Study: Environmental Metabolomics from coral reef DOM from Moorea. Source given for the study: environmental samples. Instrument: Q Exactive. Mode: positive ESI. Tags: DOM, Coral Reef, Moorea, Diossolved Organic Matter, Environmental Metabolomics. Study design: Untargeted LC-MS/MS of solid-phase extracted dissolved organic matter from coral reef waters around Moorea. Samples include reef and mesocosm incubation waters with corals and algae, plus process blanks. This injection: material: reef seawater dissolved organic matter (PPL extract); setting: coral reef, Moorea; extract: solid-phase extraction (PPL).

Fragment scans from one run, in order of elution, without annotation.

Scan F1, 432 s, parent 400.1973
peak_list <- data.frame(productMz = c(99.0442, 107.0858, 133.1016, 145.1018, 161.0967, 185.0961, 203.1071, 217.1229, 227.1075, 231.1022, 245.1181, 255.1031, 259.1336, 273.1129, 273.1488, 277.1440, 287.1285, 287.1644, 291.1231, 291.1593, 305.1386, 305.1755, 315.1224, 315.1591, 319.1184, 319.1547, 323.1492, 333.1335, 333.1706, 337.1654, 347.1506, 347.1854, 351.1446, 365.1599, 365.1975, 383.1703),
  rel = c(268, 274, 267, 279, 308, 266, 333, 347, 305, 332, 498, 279, 447, 534, 286, 345, 604, 389, 352, 305, 820, 328, 296, 396, 281, 433, 442, 784, 461, 388, 390, 354, 1000, 924, 431, 494))

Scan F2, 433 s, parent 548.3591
peak_list <- data.frame(productMz = c(81.0704, 83.0495, 89.0602, 93.0705, 95.0496, 95.0859, 97.0652, 99.0446, 105.0705, 107.0861, 109.0656, 110.0971, 119.0862, 121.0651, 121.1021, 123.0811, 125.0603, 128.1073, 131.0859, 133.1019, 135.0809, 137.0966, 147.0812, 149.0973, 153.0550, 155.0712, 159.0807, 159.1171, 163.0760, 163.1118, 167.0711, 173.0970, 181.0873, 447.3516, 530.3558, 548.3627),
  rel = c(39, 44, 42, 107, 106, 48, 49, 49, 51, 82, 104, 79, 99, 78, 34, 35, 42, 44, 34, 81, 35, 72, 43, 92, 40, 33, 46, 33, 48, 64, 49, 41, 82, 96, 39, 1000))

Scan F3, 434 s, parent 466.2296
peak_list <- data.frame(productMz = c(87.0444, 105.0549, 155.0707, 173.0814, 191.0919, 241.1076, 245.1387, 259.1182, 277.1286, 345.1552, 363.1657),
  rel = c(544, 122, 1000, 358, 167, 117, 22, 340, 160, 79, 51))

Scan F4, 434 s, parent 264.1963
peak_list <- data.frame(productMz = c(79.0546, 81.0702, 91.0545, 93.0702, 95.0857, 97.0652, 105.0702, 107.0858, 109.0650, 116.1074, 119.0859, 121.1014, 123.0806, 129.0914, 131.0859, 141.0546, 142.0862, 145.1016, 147.1172, 149.0965, 151.0759, 155.0703, 158.1177, 165.1279, 170.1180, 173.0962, 183.0658, 183.1032, 191.1069, 204.1014, 215.1285, 232.0978, 232.1348, 232.1896, 246.1856, 264.1979),
  rel = c(703, 95, 183, 158, 45, 31, 293, 776, 36, 43, 226, 85, 64, 164, 453, 38, 33, 205, 1000, 213, 213, 35, 34, 64, 744, 67, 34, 49, 35, 43, 67, 73, 32, 33, 167, 80))

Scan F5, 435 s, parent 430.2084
peak_list <- data.frame(productMz = c(109.1012, 119.0858, 121.0653, 133.1015, 135.0805, 173.0964, 215.1076, 229.1232, 243.1022, 257.1178, 271.1344, 275.1284, 285.1127, 285.1487, 289.1085, 289.1440, 302.1608, 303.1229, 303.1588, 317.1390, 317.1753, 321.1338, 331.1185, 335.1497, 345.1376, 345.1659, 349.1287, 349.1651, 353.1599, 363.1441, 363.1820, 367.1764, 377.1992, 381.1557, 395.1678, 395.2092),
  rel = c(371, 445, 386, 377, 381, 389, 393, 427, 476, 516, 352, 633, 542, 366, 390, 493, 864, 835, 376, 664, 384, 505, 441, 881, 456, 426, 508, 349, 458, 956, 525, 504, 357, 1000, 678, 422))

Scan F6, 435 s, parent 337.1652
peak_list <- data.frame(productMz = c(81.0702, 93.0702, 97.0287, 107.0859, 123.0808, 133.1015, 145.1013, 151.0757, 157.1018, 159.1174, 161.0966, 171.1174, 175.1122, 185.0967, 189.0918, 189.1280, 199.1123, 203.1065, 207.1389, 213.1286, 217.1231, 231.1026, 231.1385, 235.1335, 241.1222, 245.1168, 245.1539, 259.1333, 273.1487, 277.1437, 291.1597, 301.1437, 305.1399, 319.1541, 319.1908, 337.1633),
  rel = c(137, 137, 223, 134, 130, 133, 166, 302, 178, 141, 168, 180, 165, 139, 129, 176, 195, 137, 155, 178, 213, 127, 189, 644, 143, 153, 167, 269, 158, 162, 156, 155, 161, 280, 177, 1000))

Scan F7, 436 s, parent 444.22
peak_list <- data.frame(productMz = c(81.0702, 95.0858, 99.0442, 105.0701, 107.0858, 109.0653, 109.1013, 119.0860, 121.1014, 123.0807, 127.0759, 133.1017, 135.0805, 145.1014, 215.1082, 257.1193, 289.1439, 299.1282, 303.1226, 313.1440, 317.1390, 329.2334, 331.1548, 335.1498, 345.1703, 349.1284, 349.1658, 359.1494, 363.1426, 363.1833, 377.1603, 381.1958, 391.1753, 395.1327, 395.1753, 409.1883),
  rel = c(506, 565, 478, 424, 497, 456, 440, 433, 498, 437, 423, 483, 460, 432, 498, 434, 523, 590, 399, 426, 745, 669, 809, 525, 429, 520, 698, 592, 526, 401, 988, 489, 457, 410, 1000, 740))

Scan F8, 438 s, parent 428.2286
peak_list <- data.frame(productMz = c(95.0492, 107.0857, 109.0650, 133.1011, 135.0808, 140.0378, 165.0917, 173.0966, 187.1121, 231.1022, 245.1178, 255.1401, 259.1335, 273.1147, 273.1484, 283.1330, 287.1283, 301.1075, 301.1439, 315.1595, 319.1547, 329.1755, 333.1336, 333.1705, 343.1551, 347.1863, 351.1431, 361.1282, 361.1657, 375.1813, 379.1385, 379.1769, 393.1534, 393.1918, 411.1541, 411.2115),
  rel = c(316, 411, 339, 364, 309, 415, 375, 339, 324, 358, 347, 340, 371, 324, 372, 433, 365, 396, 514, 711, 466, 364, 578, 715, 487, 476, 458, 495, 797, 577, 619, 716, 584, 1000, 346, 372))

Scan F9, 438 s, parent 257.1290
peak_list <- data.frame(productMz = c(95.0858, 105.0701, 119.0859, 122.0602, 137.0962, 147.0809, 151.0759, 165.0914, 169.0884, 179.1073, 184.0765, 184.1124, 186.1155, 187.0874, 193.0864, 197.0834, 200.0944, 201.1034, 201.1392, 207.1024, 211.0875, 212.1075, 213.0663, 213.1022, 214.1076, 224.0949, 225.1131, 227.0825, 228.0894, 229.0984, 229.1339, 239.1190, 240.1025, 241.0978, 242.1055, 257.1292),
  rel = c(22, 21, 29, 21, 21, 23, 22, 28, 24, 31, 21, 79, 25, 22, 21, 68, 107, 37, 86, 21, 25, 192, 61, 35, 56, 23, 27, 45, 410, 370, 578, 63, 70, 89, 566, 1000))

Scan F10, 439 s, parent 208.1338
peak_list <- data.frame(productMz = c(84.9600, 95.0604, 100.0759, 102.9704, 120.9811, 125.9865, 135.0443, 143.9972, 208.1336),
  rel = c(410, 16, 108, 69, 25, 83, 752, 154, 1000))

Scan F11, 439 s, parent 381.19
peak_list <- data.frame(productMz = c(81.0702, 107.0857, 109.0652, 119.0859, 120.0811, 121.1015, 133.1017, 145.1017, 149.0965, 157.1019, 159.1174, 161.0964, 173.0965, 180.1024, 183.1171, 187.1116, 201.0922, 215.1073, 229.1231, 243.1028, 243.1387, 257.1179, 257.1546, 271.1328, 275.1290, 285.1491, 303.1229, 303.1598, 317.0988, 317.1750, 331.1548, 345.1703, 349.1272, 349.1659, 363.1814, 381.1911),
  rel = c(753, 487, 493, 688, 827, 494, 597, 516, 498, 536, 535, 486, 702, 770, 540, 489, 676, 636, 697, 593, 708, 485, 623, 602, 493, 881, 501, 912, 699, 506, 673, 541, 641, 495, 917, 1000))

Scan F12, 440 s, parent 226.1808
peak_list <- data.frame(productMz = c(79.0545, 81.0702, 83.0858, 84.0810, 85.0650, 86.0602, 93.0701, 95.0857, 96.0809, 97.0650, 97.1013, 100.0758, 107.0857, 109.1014, 110.0966, 111.0806, 114.0915, 121.1014, 123.1170, 124.1123, 125.0963, 128.1072, 131.0857, 135.1170, 138.1279, 147.1170, 149.1327, 163.1484, 173.1328, 180.1750, 181.1590, 190.1593, 191.1432, 198.1855, 208.1700, 226.1806),
  rel = c(67, 300, 259, 25, 26, 34, 126, 252, 34, 75, 186, 62, 225, 58, 57, 87, 58, 197, 37, 85, 44, 28, 52, 54, 64, 21, 24, 386, 101, 820, 129, 44, 19, 106, 106, 1000))

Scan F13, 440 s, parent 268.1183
peak_list <- data.frame(productMz = c(159.0445, 187.0393, 205.0501, 208.0765, 219.0659),
  rel = c(1000, 27, 159, 35, 261))

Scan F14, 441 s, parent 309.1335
peak_list <- data.frame(productMz = c(119.0858, 133.1016, 145.1013, 147.0806, 157.1015, 159.1173, 161.0964, 171.0809, 171.1172, 175.0759, 175.1121, 185.0965, 189.0915, 195.1020, 197.0811, 199.0758, 199.1119, 203.1070, 213.0916, 217.0868, 217.1224, 227.0715, 231.1022, 231.1375, 241.0867, 245.1182, 249.1119, 259.0972, 259.1334, 263.1283, 273.1125, 277.1075, 277.1438, 291.1231, 291.1592, 309.1320),
  rel = c(209, 185, 201, 189, 226, 184, 229, 240, 221, 204, 208, 185, 427, 370, 513, 512, 183, 371, 233, 549, 269, 196, 1000, 276, 187, 188, 283, 473, 250, 489, 214, 276, 250, 566, 232, 533))

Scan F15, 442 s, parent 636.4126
peak_list <- data.frame(productMz = c(83.0495, 85.0654, 89.0600, 91.0547, 93.0703, 95.0494, 95.0858, 97.0655, 101.0601, 105.0700, 107.0496, 107.0860, 109.0654, 110.0970, 112.1124, 121.0653, 121.1021, 123.0813, 128.1076, 133.1018, 135.0814, 137.0602, 145.1016, 147.1175, 151.0756, 156.1024, 163.0765, 226.1814, 246.2455, 308.2581, 393.1515, 538.3023, 582.3766, 600.3912, 618.4014, 636.4137),
  rel = c(17, 15, 17, 16, 15, 21, 36, 14, 13, 22, 13, 22, 35, 18, 81, 17, 16, 20, 20, 13, 13, 15, 16, 13, 13, 16, 17, 83, 38, 70, 16, 55, 17, 151, 512, 1000))

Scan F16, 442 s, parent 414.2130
peak_list <- data.frame(productMz = c(105.0699, 145.1014, 171.1171, 173.0968, 181.1229, 203.1071, 227.1078, 241.1232, 245.1173, 255.1387, 259.1336, 269.1178, 273.1131, 273.1490, 283.1328, 287.1281, 301.1440, 301.1802, 305.1385, 315.1595, 319.1545, 329.1387, 329.1757, 333.1340, 333.1704, 337.1656, 347.1499, 347.1873, 351.1471, 351.1807, 361.1649, 361.2031, 365.1223, 365.1604, 379.1757, 397.1862),
  rel = c(245, 292, 272, 272, 554, 250, 379, 388, 308, 271, 387, 314, 276, 412, 272, 491, 658, 255, 362, 356, 659, 468, 334, 307, 537, 441, 942, 367, 256, 341, 526, 251, 251, 980, 1000, 442))

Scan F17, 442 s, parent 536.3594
peak_list <- data.frame(productMz = c(81.0340, 81.0703, 82.0655, 91.0546, 93.0702, 95.0497, 95.0857, 105.0701, 107.0857, 109.0650, 110.0967, 119.0857, 133.1015, 135.0810, 430.3328, 448.3435, 500.3383, 518.3488, 536.3596),
  rel = c(16, 26, 16, 19, 45, 13, 13, 13, 15, 24, 573, 13, 13, 13, 62, 125, 42, 154, 1000))

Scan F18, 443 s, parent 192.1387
peak_list <- data.frame(productMz = c(91.0543, 100.0758, 119.0494, 192.1386),
  rel = c(23, 131, 696, 1000))

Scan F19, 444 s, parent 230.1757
peak_list <- data.frame(productMz = c(79.0545, 81.0701, 83.0857, 93.0700, 95.0856, 97.0649, 107.0856, 109.1013, 111.0805, 111.1169, 121.1013, 135.1169, 145.1013, 152.1436, 153.1276, 163.1119, 170.1541, 180.1384, 181.1225, 198.1490),
  rel = c(33, 45, 24, 63, 44, 70, 79, 26, 27, 32, 34, 359, 36, 186, 231, 74, 73, 70, 26, 1000))

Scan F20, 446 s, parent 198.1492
peak_list <- data.frame(productMz = c(79.0546, 81.0702, 82.0653, 83.0494, 83.0859, 84.0810, 85.0649, 86.0603, 93.0701, 95.0857, 96.0808, 97.0650, 97.1012, 100.0758, 107.0857, 109.1015, 111.0806, 111.1171, 114.0916, 119.0858, 121.1014, 128.1435, 135.1171, 138.0550, 138.1000, 139.1121, 145.1015, 152.1437, 153.1277, 163.1122, 166.0945, 170.1542, 180.1108, 180.1383, 181.1230, 198.1493),
  rel = c(110, 161, 31, 38, 109, 22, 31, 62, 245, 139, 41, 193, 27, 107, 272, 81, 89, 108, 98, 25, 72, 28, 729, 26, 32, 27, 70, 673, 351, 96, 27, 160, 30, 110, 34, 1000))

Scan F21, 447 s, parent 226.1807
peak_list <- data.frame(productMz = c(81.0701, 83.0858, 84.9599, 95.0857, 107.0857, 109.0649, 110.0966, 137.1324, 138.0914, 162.0072, 165.1272, 180.1750, 198.1857, 208.1700, 226.1806),
  rel = c(14, 22, 16, 17, 14, 13, 37, 11, 36, 12, 11, 143, 23, 480, 1000))

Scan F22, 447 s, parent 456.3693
peak_list <- data.frame(productMz = c(81.0701, 93.0701, 95.0860, 99.0442, 107.0858, 119.0858, 121.1015, 135.0810, 145.1012, 157.1015, 159.1167, 171.1169, 173.0956, 199.1120, 217.1234, 229.1230, 255.1382, 269.1183, 283.1337, 287.1282, 301.1434, 311.1281, 315.1599, 329.1387, 343.1548, 347.1501, 361.1646, 371.1461, 375.1812, 379.1760, 389.1588, 393.1936, 403.1687, 407.1727, 421.1829, 456.3692),
  rel = c(227, 206, 230, 283, 252, 247, 210, 212, 292, 203, 202, 192, 200, 189, 187, 211, 247, 235, 256, 210, 319, 207, 213, 335, 358, 334, 422, 287, 198, 189, 466, 219, 206, 514, 501, 1000))

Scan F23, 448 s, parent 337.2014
peak_list <- data.frame(productMz = c(81.0701, 97.0286, 109.0650, 119.0858, 123.0807, 129.0548, 129.0912, 131.0856, 133.1014, 145.1014, 151.0757, 157.1014, 159.1172, 161.0964, 171.1173, 173.0965, 173.1331, 175.1121, 179.0710, 189.0917, 189.1278, 199.1121, 207.1384, 213.1279, 217.1228, 231.1021, 231.1384, 235.1334, 245.1171, 259.1334, 273.1490, 305.1750, 319.1543, 319.1906, 319.2278, 337.2012),
  rel = c(57, 318, 54, 68, 57, 79, 51, 48, 61, 56, 362, 56, 51, 66, 71, 47, 50, 86, 55, 48, 133, 54, 168, 67, 97, 48, 60, 1000, 48, 79, 54, 118, 81, 72, 76, 930))

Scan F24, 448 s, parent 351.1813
peak_list <- data.frame(productMz = c(81.0702, 95.0857, 107.0856, 109.0649, 119.0856, 121.1014, 123.0806, 133.1012, 135.0806, 143.0857, 145.1015, 157.1014, 159.1172, 171.1172, 173.0962, 185.0961, 185.1325, 199.1123, 203.1070, 213.1277, 217.1224, 227.1433, 231.1021, 231.1383, 245.1175, 245.1541, 255.1386, 259.1337, 273.1489, 287.1646, 291.1235, 301.1442, 305.1754, 315.1592, 333.1699, 351.1805),
  rel = c(416, 510, 511, 447, 427, 408, 435, 406, 483, 397, 522, 551, 413, 605, 388, 376, 444, 470, 423, 452, 386, 465, 393, 494, 437, 409, 593, 518, 682, 541, 476, 486, 385, 508, 801, 1000))

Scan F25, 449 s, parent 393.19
peak_list <- data.frame(productMz = c(81.0702, 105.0703, 107.0857, 109.0648, 119.0860, 121.1013, 123.0809, 137.0599, 145.1012, 147.0803, 157.1014, 161.0964, 164.0705, 171.1171, 173.0967, 183.1169, 185.1333, 199.1124, 203.1076, 227.1089, 229.1222, 238.1080, 241.1220, 255.1388, 269.1263, 269.1553, 297.1532, 301.1470, 315.1602, 325.1448, 329.1419, 343.1556, 357.1686, 361.1678, 375.1798, 393.1915),
  rel = c(317, 300, 381, 275, 285, 261, 247, 234, 329, 248, 314, 245, 383, 334, 263, 246, 245, 305, 268, 234, 276, 699, 274, 383, 407, 298, 297, 377, 363, 289, 299, 407, 302, 311, 484, 1000))

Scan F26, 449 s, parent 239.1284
peak_list <- data.frame(productMz = c(81.0702, 83.0859, 91.0544, 93.0701, 95.0493, 95.0858, 105.0338, 105.0700, 107.0494, 107.0858, 109.0650, 109.1015, 111.0808, 119.0858, 121.0651, 121.1014, 123.0807, 133.0654, 133.1015, 137.0962, 147.0807, 147.1172, 151.0758, 151.1122, 161.0966, 161.1332, 163.0758, 165.0916, 179.0708, 179.1071, 189.0913, 193.1223, 207.1022, 221.1180, 221.1539, 239.1263),
  rel = c(64, 52, 59, 89, 56, 77, 973, 81, 46, 116, 63, 55, 45, 161, 59, 66, 79, 46, 144, 63, 100, 58, 73, 80, 184, 54, 1000, 83, 91, 237, 82, 80, 225, 65, 77, 108))

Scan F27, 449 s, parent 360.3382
peak_list <- data.frame(productMz = c(91.0544, 99.0442, 107.0857, 109.0650, 119.0860, 133.1015, 145.1018, 159.1167, 173.0963, 177.0918, 187.1121, 191.1076, 205.1227, 215.1071, 219.0656, 219.1010, 233.1174, 243.1020, 247.1333, 251.0912, 251.1279, 261.1130, 265.1434, 269.1375, 275.1284, 279.1236, 279.1592, 283.1181, 283.1544, 289.2642, 293.1388, 307.1546, 311.1124, 311.1487, 325.1654, 360.3376),
  rel = c(39, 109, 37, 36, 41, 41, 34, 34, 40, 46, 48, 55, 126, 75, 34, 38, 75, 35, 68, 41, 35, 72, 55, 45, 50, 92, 70, 36, 58, 973, 99, 33, 48, 104, 62, 1000))

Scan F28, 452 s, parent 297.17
peak_list <- data.frame(productMz = c(107.0856, 119.0858, 121.1015, 123.0807, 131.0859, 133.1015, 135.0807, 141.0549, 145.1016, 147.1173, 149.0965, 153.0914, 159.0810, 159.1172, 161.1327, 165.0915, 173.1330, 175.1487, 177.0915, 187.0758, 187.1121, 191.1071, 201.1277, 205.0865, 205.1226, 219.1023, 219.1383, 233.1537, 237.1120, 237.1479, 247.1335, 265.1075, 265.1437, 267.1594, 279.1573, 297.1706),
  rel = c(468, 625, 460, 435, 573, 764, 475, 1000, 424, 450, 402, 391, 574, 514, 775, 457, 662, 410, 509, 404, 392, 506, 645, 903, 528, 566, 875, 420, 534, 398, 707, 769, 478, 489, 792, 619))

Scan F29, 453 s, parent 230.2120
peak_list <- data.frame(productMz = c(79.0545, 81.0702, 83.0494, 83.0858, 85.0650, 85.1014, 86.0602, 93.0701, 95.0857, 97.0650, 97.1014, 99.0806, 100.0759, 101.0599, 107.0857, 109.1014, 111.0807, 111.1170, 114.0916, 115.0755, 121.1014, 123.1171, 125.0963, 128.1073, 129.0912, 135.1171, 137.1327, 139.1120, 149.1329, 153.1277, 153.1640, 177.1642, 195.1747, 212.2013, 213.1853, 230.2118),
  rel = c(57, 299, 36, 386, 53, 64, 36, 159, 434, 186, 495, 51, 72, 36, 242, 173, 179, 163, 71, 53, 499, 75, 201, 37, 42, 333, 56, 187, 58, 75, 40, 1000, 568, 295, 67, 146))

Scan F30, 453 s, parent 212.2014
peak_list <- data.frame(productMz = c(79.0544, 81.0702, 83.0495, 83.0859, 85.0649, 85.1013, 86.0604, 88.9527, 93.0700, 95.0857, 97.0651, 97.1014, 99.0804, 100.0759, 107.0858, 109.1016, 111.0806, 111.1171, 114.0916, 121.1015, 123.1174, 125.0965, 128.1074, 134.1049, 135.1171, 137.1330, 139.1121, 142.1224, 149.1328, 152.1166, 153.1637, 170.1906, 177.1643, 180.1100, 195.1748, 212.2018),
  rel = c(59, 298, 53, 486, 67, 50, 136, 63, 128, 372, 244, 629, 46, 242, 219, 164, 199, 242, 244, 417, 83, 125, 160, 43, 279, 53, 124, 96, 74, 76, 43, 52, 913, 71, 511, 1000))
